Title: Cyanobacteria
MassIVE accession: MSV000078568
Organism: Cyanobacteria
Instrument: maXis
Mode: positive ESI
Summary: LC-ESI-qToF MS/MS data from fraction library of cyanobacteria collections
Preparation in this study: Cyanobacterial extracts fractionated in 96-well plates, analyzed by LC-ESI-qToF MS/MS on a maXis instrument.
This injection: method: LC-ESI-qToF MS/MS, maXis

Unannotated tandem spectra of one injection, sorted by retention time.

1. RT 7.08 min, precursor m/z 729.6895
376.316|999; 377.321|332; 375.259|126; 374.263|91; 659.284|63; 433.160|56; 378.320|55; 660.458|52; 725.641|48; 345.242|47; 600.233|47; 623.275|45; 562.868|44; 653.195|44; 727.696|44; 376.218|43; 401.278|43; 158.961|42; 727.371|41

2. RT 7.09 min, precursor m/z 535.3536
279.158|999; 376.317|356; 532.374|350; 166.172|314; 134.823|303; 280.155|303; 533.307|298; 341.919|267; 462.833|267; 498.201|267; 281.156|261; 422.175|261; 196.060|246; 435.819|246; 470.810|246; 473.245|240; 157.961|235; 476.767|235; 480.261|235; 260.881|230; 337.188|230; 523.839|230

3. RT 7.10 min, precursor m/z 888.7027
535.324|999; 536.325|342; 537.331|193; 377.303|115; 346.880|77; 617.000|75; 355.188|72; 333.035|71; 539.321|70; 689.223|66; 413.268|64; 341.169|60; 655.985|60; 142.123|59; 288.924|59; 417.197|59; 822.712|59; 301.135|57; 350.893|57; 382.782|56; 224.163|55; 532.204|55

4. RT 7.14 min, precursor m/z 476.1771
440.174|999; 442.168|628; 441.179|202; 404.195|194; 443.176|137; 444.165|83; 392.306|66; 318.234|59; 205.133|48; 467.104|47; 406.742|46; 211.149|44; 458.170|44; 345.251|43; 434.151|43; 177.109|43; 191.877|43; 412.115|42; 437.350|42; 390.177|41; 248.966|40

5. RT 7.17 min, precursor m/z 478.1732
440.171|999; 442.170|950; 476.147|267; 441.174|214; 443.174|173; 404.188|153; 444.168|144; 405.201|124; 406.185|98; 475.319|97; 438.302|63; 389.890|57; 280.826|56; 333.246|55; 420.252|54; 388.190|53; 222.178|52; 439.512|52; 319.220|51; 469.236|51; 240.855|50; 445.158|50

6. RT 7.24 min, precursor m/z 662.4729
422.251|999; 376.208|939; 262.140|835; 362.192|811; 395.220|754; 535.330|721; 489.302|684; 248.124|603; 408.238|600; 377.216|446; 490.299|369; 224.165|362; 267.117|339; 232.121|285; 268.114|275; 210.145|265; 617.401|265; 337.228|258; 521.320|251; 320.149|238; 380.206|235; 409.246|231

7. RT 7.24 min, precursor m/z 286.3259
284.329|999; 284.147|947; 189.771|713; 199.180|623; 242.858|623; 261.151|623; 181.051|584; 240.136|571; 264.122|558; 113.131|545; 169.203|532; 257.102|532; 239.089|480; 187.143|467; 190.114|467; 229.074|467; 207.131|454

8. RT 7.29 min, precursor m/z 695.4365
439.229|999; 440.236|382; 279.157|219; 651.399|163; 280.158|154; 392.315|150; 265.138|140; 367.224|92; 521.313|81; 522.310|78; 359.813|71; 393.320|67; 402.667|63; 79.906|62; 251.081|62; 592.283|62; 390.275|61; 396.251|61; 523.300|59; 238.228|58; 336.196|58; 164.103|57

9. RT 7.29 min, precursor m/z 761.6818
392.312|999; 393.318|255; 695.399|139; 221.171|75; 250.175|72; 394.319|61; 374.299|58; 222.180|56; 696.404|51

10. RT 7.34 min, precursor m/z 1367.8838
695.396|999; 696.399|399; 697.406|100

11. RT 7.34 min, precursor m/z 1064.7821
695.397|999; 696.397|335; 400.282|118; 697.402|114

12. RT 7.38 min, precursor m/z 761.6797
392.312|999; 262.177|523; 393.316|270; 695.396|139; 263.180|112; 394.318|62; 696.401|56; 374.302|50

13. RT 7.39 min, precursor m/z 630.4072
262.177|999; 392.313|605; 263.179|261; 263.124|234; 393.308|200; 224.180|127; 390.190|120; 400.279|98; 222.195|96; 394.307|96; 609.312|96; 232.142|94; 319.226|94; 492.880|93; 607.363|93; 377.245|89; 566.311|89; 623.543|87; 596.790|84; 239.076|78; 249.101|78; 286.211|78

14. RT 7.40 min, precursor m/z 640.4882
224.163|999; 400.282|489; 210.150|178; 225.168|138; 575.300|105; 594.400|96; 398.268|90; 372.262|89; 371.281|83; 401.282|83; 224.122|77; 152.088|75; 595.409|74; 354.223|73; 371.245|72; 152.069|66; 535.087|63; 100.110|62; 496.102|61; 288.110|60; 183.833|59; 328.031|59

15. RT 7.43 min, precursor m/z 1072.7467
400.281|999; 695.395|711; 696.396|384; 401.282|301; 697.413|252; 398.268|155; 402.285|142; 699.413|139; 399.272|108; 1070.665|104; 247.132|96; 623.339|84; 608.133|80; 395.169|72; 264.164|69; 678.346|68; 707.060|68; 394.311|66; 694.621|66; 800.402|66; 412.219|65; 431.182|65

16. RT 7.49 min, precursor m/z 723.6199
374.300|999; 285.172|239; 375.306|233; 495.378|185; 267.159|156; 303.182|141; 496.367|99; 376.316|93; 374.186|66; 268.162|59; 375.900|55; 392.313|52; 399.948|47; 411.204|46; 215.053|45; 303.134|42; 373.863|42; 349.811|41; 494.295|41

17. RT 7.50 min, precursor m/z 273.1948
229.212|999; 230.218|841; 248.225|617; 251.039|393; 247.222|351; 201.162|309; 249.232|291; 57.048|272; 113.123|272; 212.206|272; 271.132|242; 255.095|236; 231.230|224; 128.110|212; 130.086|212; 271.246|212; 211.203|194

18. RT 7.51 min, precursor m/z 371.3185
273.181|999; 369.173|814; 329.077|630; 228.197|621; 335.294|604; 328.158|537; 327.193|487; 143.986|395; 267.158|395; 330.396|395; 341.702|395; 103.954|386; 281.109|386; 322.149|386; 296.949|378; 144.982|361; 157.976|361; 255.047|361; 298.113|361; 286.908|353; 286.999|353; 200.995|336

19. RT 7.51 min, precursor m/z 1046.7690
695.398|999; 374.299|332; 696.398|268; 697.406|200; 375.309|198; 631.377|125; 673.276|108; 477.980|86; 507.116|78; 122.981|75; 694.383|75; 431.157|73; 332.095|71; 500.883|71; 297.169|70; 794.523|68; 552.392|66; 1044.685|66; 273.179|65; 375.207|65; 1003.124|65; 1011.436|61

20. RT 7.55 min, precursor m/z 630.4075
376.173|999; 262.175|891; 392.321|684; 246.144|639; 391.261|630; 262.110|612; 400.277|585; 306.177|567; 224.166|549; 377.174|549; 626.543|549; 552.948|540; 196.161|513; 628.380|513; 340.205|504; 601.281|486; 263.176|477; 349.654|468; 234.114|459; 378.169|459; 263.125|450; 502.733|450

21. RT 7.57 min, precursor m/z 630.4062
376.170|999; 264.161|428; 196.169|362; 390.181|325; 391.263|305; 262.175|289; 262.108|272; 403.227|262; 369.266|226; 253.070|219; 375.310|212; 457.348|196; 378.239|192; 547.291|189; 203.847|182; 380.262|182; 182.984|173; 501.332|173; 329.113|169; 597.763|166; 291.212|163; 242.126|159

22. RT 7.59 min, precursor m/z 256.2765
237.189|999; 230.087|984; 98.065|760; 139.104|746; 252.989|746; 123.012|686; 215.798|671; 195.912|641; 154.132|626; 165.797|611; 213.919|611; 112.991|552; 134.075|552; 181.161|552; 243.979|552; 176.107|537; 183.138|537; 185.922|537; 225.058|537; 232.028|537; 132.943|522; 232.925|522

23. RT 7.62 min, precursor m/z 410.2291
369.153|999; 308.170|880; 387.172|785; 304.185|702; 371.182|666; 149.096|654; 237.105|654; 225.020|642; 238.901|642; 266.199|630; 308.208|630; 404.122|630; 408.284|630; 309.192|619; 319.216|607; 277.205|595; 343.179|559; 370.886|559; 224.068|547; 323.227|547; 326.213|547; 166.208|535

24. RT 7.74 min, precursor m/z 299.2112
220.212|999; 237.224|999; 239.232|849; 142.997|466; 293.182|458; 203.145|450; 297.186|450; 213.134|441; 275.114|433; 121.101|408; 144.108|408; 166.031|400; 251.204|400; 179.855|391; 238.222|391; 265.183|391; 96.092|383; 168.151|383; 237.123|383; 143.107|375; 252.103|375; 281.242|375

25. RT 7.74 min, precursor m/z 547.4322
311.188|999; 293.177|566; 329.198|336; 294.177|227; 312.190|132; 545.368|97; 330.207|78; 250.125|72; 309.176|70; 313.196|70; 269.136|66; 154.934|60; 259.157|58; 320.119|58; 229.037|57; 267.949|57; 182.997|55; 281.171|55; 408.220|54; 50.937|53; 120.083|53; 297.168|53

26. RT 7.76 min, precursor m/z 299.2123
238.224|999; 255.226|588; 190.103|475; 297.160|453; 97.135|397; 123.118|390; 95.085|375; 99.121|375; 219.206|368; 258.273|354; 153.128|340; 121.101|333; 281.233|312; 182.159|297; 269.009|290; 155.106|283; 128.947|269; 293.227|262; 209.156|248; 256.236|220; 237.222|198

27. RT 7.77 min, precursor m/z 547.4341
311.187|999; 293.177|387; 329.200|266; 312.194|188; 545.394|185; 294.179|118; 330.210|100; 311.146|89; 291.162|69; 313.189|63; 343.132|58; 234.864|54; 259.107|54; 327.212|47; 360.058|46; 195.047|46; 219.216|46; 295.710|45; 295.833|44; 253.185|43; 474.276|41; 309.201|40

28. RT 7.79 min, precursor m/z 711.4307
439.229|999; 650.401|627; 649.385|444; 440.229|314; 667.407|304; 457.229|299; 278.121|270; 435.231|236; 203.112|232; 642.291|222; 164.882|217; 334.192|217; 348.090|217; 409.220|217; 606.323|217; 670.400|217; 311.179|212; 495.319|212; 497.213|212; 582.266|212; 669.373|212; 326.157|208

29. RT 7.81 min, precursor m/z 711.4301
439.231|999; 649.396|508; 650.393|508; 667.403|467; 309.057|459; 299.185|451; 440.234|443; 645.073|435; 693.746|435; 619.366|419; 700.598|419; 668.410|411; 425.158|403; 516.260|395; 295.121|387; 468.434|387; 596.844|387; 234.142|379; 542.975|379; 620.282|379; 283.138|371; 127.071|363

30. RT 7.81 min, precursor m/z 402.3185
361.167|999; 400.279|891; 333.195|770; 361.218|688; 309.183|648; 377.876|648; 293.182|634; 386.220|607; 229.074|594; 341.169|594; 376.195|594; 136.995|581; 223.259|581; 297.173|581; 123.112|567; 279.101|567; 383.144|567; 323.111|553; 199.045|540; 270.880|540; 166.088|526; 205.005|513
